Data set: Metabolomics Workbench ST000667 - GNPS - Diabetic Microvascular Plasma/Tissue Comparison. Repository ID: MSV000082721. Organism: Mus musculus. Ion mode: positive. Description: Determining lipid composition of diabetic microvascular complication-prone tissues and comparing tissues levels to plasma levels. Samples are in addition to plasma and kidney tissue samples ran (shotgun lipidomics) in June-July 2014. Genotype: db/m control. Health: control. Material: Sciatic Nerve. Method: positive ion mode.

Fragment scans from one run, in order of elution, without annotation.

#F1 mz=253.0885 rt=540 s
mz = [59.0634,88.9381,114.9538,116.9685,134.9775,152.9888,195.0369]
intensity = [43,4,3,79,5,3,100]

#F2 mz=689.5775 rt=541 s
mz = [59.0641,358.0622,425.4109,432.3112,672.6152,689.5787]
intensity = [15,1,4,1,5,100]

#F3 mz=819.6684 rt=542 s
mz = [59.0632,184.0704,633.5792,634.5554,634.5836,634.6022,657.6465,713.5659,761.5829,761.6285,819.6769]
intensity = [7,12,16,14,55,21,9,4,53,5,100]

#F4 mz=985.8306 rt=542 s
mz = [184.0742,282.2783,307.3035,308.2966,310.3108,561.5273,577.5069,589.5519,700.5293,895.6971,909.7466,925.6603,926.7623,927.7548,950.7879,968.7999]
intensity = [3,75,5,2,11,9,2,46,16,2,3,3,4,52,3,100]

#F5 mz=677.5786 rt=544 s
mz = [59.0634,617.1816,659.6453,660.6294,677.5721]
intensity = [5,13,17,8,100]

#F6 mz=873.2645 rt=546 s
mz = [59.0635,125.0000,184.0737,195.0348,601.4902,687.6281,688.6324,855.7036,855.7472,873.2649]
intensity = [5,2,40,1,2,23,2,6,2,100]

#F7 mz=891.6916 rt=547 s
mz = [337.2745,339.2935,523.3188,573.4820,574.4846,575.5015,576.5066,578.5130,592.4907,593.5120,594.5146,599.5067,600.4916,601.5203,602.5218,609.4409,617.5112,618.5233,620.5159,637.4706,856.7399,874.7544,891.6918]
intensity = [1,1,1,1,2,3,6,1,1,1,1,1,1,2,3,1,1,2,1,1,11,5,100]

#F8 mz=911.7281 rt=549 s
mz = [184.0737,195.0361,275.2014,601.5135,611.4648,612.4774,613.4824,614.4882,739.6205,739.6616,863.6537,876.7126,878.5844,894.7256,900.7404,901.7456,911.7272]
intensity = [8,3,3,4,3,3,2,7,2,3,9,4,2,23,83,2,100]

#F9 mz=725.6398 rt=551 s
mz = [59.0631,422.3367,423.3428,424.3489,425.3502,426.3595,453.3672,531.2808,562.5237,584.4965,604.5320,605.5390,606.5433,627.5408,643.5953,643.6308,682.4869,690.6030,723.2939,723.3489,725.6363]
intensity = [25,1,1,3,4,3,1,1,1,1,1,2,5,1,1,1,1,1,1,1,100]

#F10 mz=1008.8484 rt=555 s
mz = [264.2689,546.5226,564.5330,990.8279]
intensity = [4,14,9,100]

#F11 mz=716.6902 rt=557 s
mz = [59.0634,459.3456,578.5195,601.5065,714.3886,716.6886]
intensity = [49,1,1,1,1,100]

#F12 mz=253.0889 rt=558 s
mz = [59.0636,88.9381,114.9537,116.9687,134.9787,152.9895,195.0361,253.0890]
intensity = [41,3,3,75,7,2,100,12]

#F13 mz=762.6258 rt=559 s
mz = [343.2585,463.3741,465.3916,491.4072,519.4377,545.4554,547.4685,573.4847,575.4995,601.5148,680.6174,702.5970,745.6246]
intensity = [2,8,33,55,25,8,10,35,4,4,100,6,7]

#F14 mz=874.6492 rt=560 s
mz = [184.0734,195.0354,217.0177,545.5061,563.5026,575.4642,577.4911,589.4780,601.4996,680.6154,689.6379,857.7205,874.6462]
intensity = [2,2,37,2,2,2,2,2,3,71,58,6,100]

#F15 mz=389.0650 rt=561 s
mz = [116.9685,134.9800,152.9895,195.0364,371.0547,389.0613]
intensity = [38,5,3,100,23,7]

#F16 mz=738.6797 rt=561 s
mz = [59.0639,264.2426,409.3421,410.3333,411.3374,435.3520,436.3527,437.3589,438.3634,439.3700,440.3815,441.3868,463.3722,464.3860,465.3863,466.3992,491.4036,492.4038,493.4212,521.4529,523.4644,549.4846,550.4946,551.4885,576.4985,577.5081,603.5286,604.5299,605.5410,632.5631,633.5715,680.5892,680.6194,703.5768,721.5865,721.6166]
intensity = [13,6,5,19,8,5,21,47,74,77,31,26,11,18,22,9,6,6,11,9,12,7,10,18,5,25,8,37,100,5,26,6,11,10,12,6]

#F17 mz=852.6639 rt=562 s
mz = [116.9684,152.9863,195.0365,217.0204,326.2138,535.4642,547.4753,549.5021,551.4975,552.5179,561.4858,561.5104,563.4853,563.5029,567.0678,577.5203,577.5527,578.1328,578.4916,579.4723,579.4964,580.4988,594.7424,607.5314,658.6470,711.6309,767.6066,801.6111,801.6444,817.6476,817.7001,817.7258,819.6459,835.7000,835.7370,852.6683]
intensity = [4,2,59,7,2,11,2,2,11,4,17,4,3,4,2,19,2,2,7,4,4,2,2,4,31,7,6,7,2,7,3,3,4,6,7,100]

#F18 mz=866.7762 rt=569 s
mz = [547.4688,549.4845,550.4878,551.5000,566.4827,567.4876,569.4547,573.4836,575.4996,577.5168,578.5183,579.5255,591.4903,592.4982,593.5041,594.5142,595.5200,600.5055,601.5103,806.5983,831.7374,849.6876,849.7469,866.7717]
intensity = [5,41,2,40,4,4,3,2,72,98,3,7,2,9,14,2,3,3,2,3,21,3,19,100]

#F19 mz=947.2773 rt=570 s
mz = [59.0630,333.2556,601.5120,602.5197,603.5305,603.5411,604.5403,615.4861,629.5533,631.5042,647.5018,647.5270,673.5253,884.7679,911.7472,911.7820,911.8049,919.7073,919.7345,919.7592,928.8620,947.2766]
intensity = [11,3,17,37,9,4,21,8,10,10,4,4,8,23,7,2,22,19,25,26,17,100]

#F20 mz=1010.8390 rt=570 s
mz = [264.2701,311.2597,313.2744,427.3033,549.4847,551.5021,562.5538,574.5532,575.4959,576.5695,577.5165,592.5656,602.5842,620.5868,711.5980,816.6463,992.8419,1010.8279]
intensity = [5,2,6,3,6,2,2,16,2,2,3,13,4,4,2,3,100,95]

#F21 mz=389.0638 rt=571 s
mz = [116.9684,134.9775,152.9892,195.0365,371.0544,389.0662]
intensity = [34,5,2,100,21,9]

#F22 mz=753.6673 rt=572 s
mz = [59.0631,508.4223,521.4565,536.4750,559.5443,580.5427,612.5366,710.5190,753.6666]
intensity = [13,1,1,1,1,1,1,4,100]

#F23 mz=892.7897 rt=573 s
mz = [313.2750,339.2890,573.4844,575.5013,576.5095,577.5143,578.5204,579.5248,591.4949,592.4973,593.5006,594.5177,595.5221,601.5171,603.5322,604.5339,605.5385,617.5084,618.5161,619.5228,620.5332,621.5322,827.6513,839.7432,857.7538,875.7574,892.7861]
intensity = [1,2,5,49,4,32,2,4,5,9,15,2,2,25,47,3,4,2,7,15,3,4,1,3,43,22,100]

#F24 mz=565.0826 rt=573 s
mz = [116.9682,195.0361,268.9487,310.9998,329.0093,353.0433,371.0527,565.0754]
intensity = [4,25,4,5,16,3,100,9]

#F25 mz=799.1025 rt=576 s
mz = [217.0172,393.0329,411.0463,519.4388,547.4630,573.4802,587.0754,604.5984,605.0723,618.6247,799.1027]
intensity = [49,3,100,7,4,3,5,10,23,4,18]

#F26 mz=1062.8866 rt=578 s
mz = [264.2662,600.5686,602.5821,618.5775,620.5896,628.6003,1044.8756,1062.8778]
intensity = [2,7,8,6,5,2,100,81]

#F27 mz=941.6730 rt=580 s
mz = [116.9680,195.0363,595.4784,596.4762,614.4789,621.4955,642.5090,642.5262,644.5251,747.4917,747.6178,790.6992,795.6543,859.6853,881.6021,924.7479,924.7839,941.6758]
intensity = [6,100,3,3,4,5,5,4,5,2,4,2,7,3,3,6,10,59]

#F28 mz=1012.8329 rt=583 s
mz = [195.0343,265.2497,285.2418,311.2538,313.2711,339.2920,341.3062,383.2819,391.2876,399.2664,401.2933,409.2921,427.3044,429.3260,549.4852,551.5001,567.4968,569.5012,577.5204,579.5324,594.5901,595.5297,703.5373,767.5952,818.6699,845.6508,871.8081,922.7597,952.6836,954.7985,977.8389,1009.6007,1012.8339]
intensity = [1,2,1,3,18,3,2,1,1,1,1,2,3,3,4,19,1,1,6,1,1,1,1,1,1,1,1,1,1,1,1,1,100]

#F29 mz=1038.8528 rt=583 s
mz = [264.2697,265.2529,313.2735,339.2895,373.2754,391.2843,401.2883,409.2936,427.3047,575.4985,577.5176,592.5631,594.5797,595.5261,602.5816,604.6025,612.5911,620.5940,622.6125,638.6057,640.6179,648.6271,844.6681,1003.8612,1020.8753,1021.8672,1038.8599]
intensity = [2,1,7,10,1,1,1,2,4,1,19,1,3,3,6,1,7,11,3,6,7,1,1,2,39,1,100]

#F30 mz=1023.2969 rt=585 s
mz = [59.0640,284.2939,302.3068,312.3310,427.3050,560.5721,578.5870,596.5963,604.5878,604.6081,606.6196,622.6122,624.6274,632.6372,650.6382,1004.8770,1023.3021]
intensity = [3,5,2,2,4,3,54,100,3,3,4,10,8,5,7,21,73]

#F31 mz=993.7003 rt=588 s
mz = [116.9688,195.0360,648.4985,847.6740,993.7062]
intensity = [5,100,3,2,79]

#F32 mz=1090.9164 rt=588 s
mz = [264.2678,427.3057,628.5991,630.6160,646.6095,664.6218,1055.9008,1072.9047,1073.9088,1090.9099]
intensity = [3,3,15,2,16,3,2,100,3,73]

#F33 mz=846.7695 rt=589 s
mz = [59.0634,184.0722,263.1998,545.4633,546.4427,546.4639,547.4232,547.4609,548.4738,549.4760,550.4745,551.4837,552.4977,573.4802,574.4844,575.4896,576.4924,577.5009,578.5061,599.4961,600.5037,601.4911,602.5219,603.5134,604.5214,660.5819,661.6057,788.6086,828.7071,829.6905,843.9711]
intensity = [34,4,5,4,4,5,5,21,26,34,16,9,3,22,34,34,3,7,3,4,13,13,7,9,3,5,71,9,3,100,7]

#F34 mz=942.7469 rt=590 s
mz = [265.2392,277.2190,285.2183,337.2738,339.2891,573.4747,573.4948,597.4858,599.4899,601.5150,603.5373,605.5531,615.4972,617.5079,619.5316,621.4780,621.5056,623.5012,627.5320,629.5469,631.5601,643.5221,645.4796,645.5457,647.5013,671.5273,671.5598,848.6588,860.6665,873.7028,879.7284,907.7715,925.6173,925.7786,939.7365,942.7560]
intensity = [1,3,1,2,1,2,1,9,1,5,5,1,16,5,2,5,1,8,2,6,7,18,2,10,3,1,1,1,2,1,2,7,1,29,1,100]

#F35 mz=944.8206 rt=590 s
mz = [116.9687,195.0363,196.0399,599.4911,599.5097,601.5180,603.5341,616.4932,617.5151,619.5140,629.5453,631.5723,633.5733,643.5250,644.5300,645.5449,646.5219,647.5568,671.5603,771.6316,886.7231,909.7840,927.7914,944.8136]
intensity = [5,91,12,2,2,9,17,2,11,2,8,3,2,2,3,37,2,12,3,3,2,3,19,100]

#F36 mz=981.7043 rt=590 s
mz = [116.9683,195.0371,430.0793,503.1083,573.4859,631.5681,645.5372,771.6487,787.5810,787.6199,787.7388,847.6938,874.6985,899.7362,913.6357,937.6724,981.7045]
intensity = [7,100,6,2,4,2,2,3,4,3,5,7,5,18,40,3,97]

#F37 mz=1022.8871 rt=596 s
mz = [195.0366,196.0407,264.2695,576.5670,586.5823,586.6070,604.5989,622.6107,632.6363,1004.8798,1022.8840]
intensity = [26,4,8,2,3,2,16,3,5,100,51]

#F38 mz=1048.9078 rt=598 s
mz = [264.2679,427.3045,586.5906,604.5997,614.6227,622.6109,630.6136,632.6279,1030.8937,1048.9034]
intensity = [7,2,5,14,2,2,5,4,100,51]

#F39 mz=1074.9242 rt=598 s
mz = [264.2685,427.3038,612.6036,630.6151,648.6268,1056.9092,1074.9185]
intensity = [5,3,7,20,4,100,61]

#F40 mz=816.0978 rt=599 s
mz = [184.0741,250.2528,516.5021,604.0314,617.6153,653.6613,742.6855,797.6987]
intensity = [100,10,8,16,12,8,9,19]
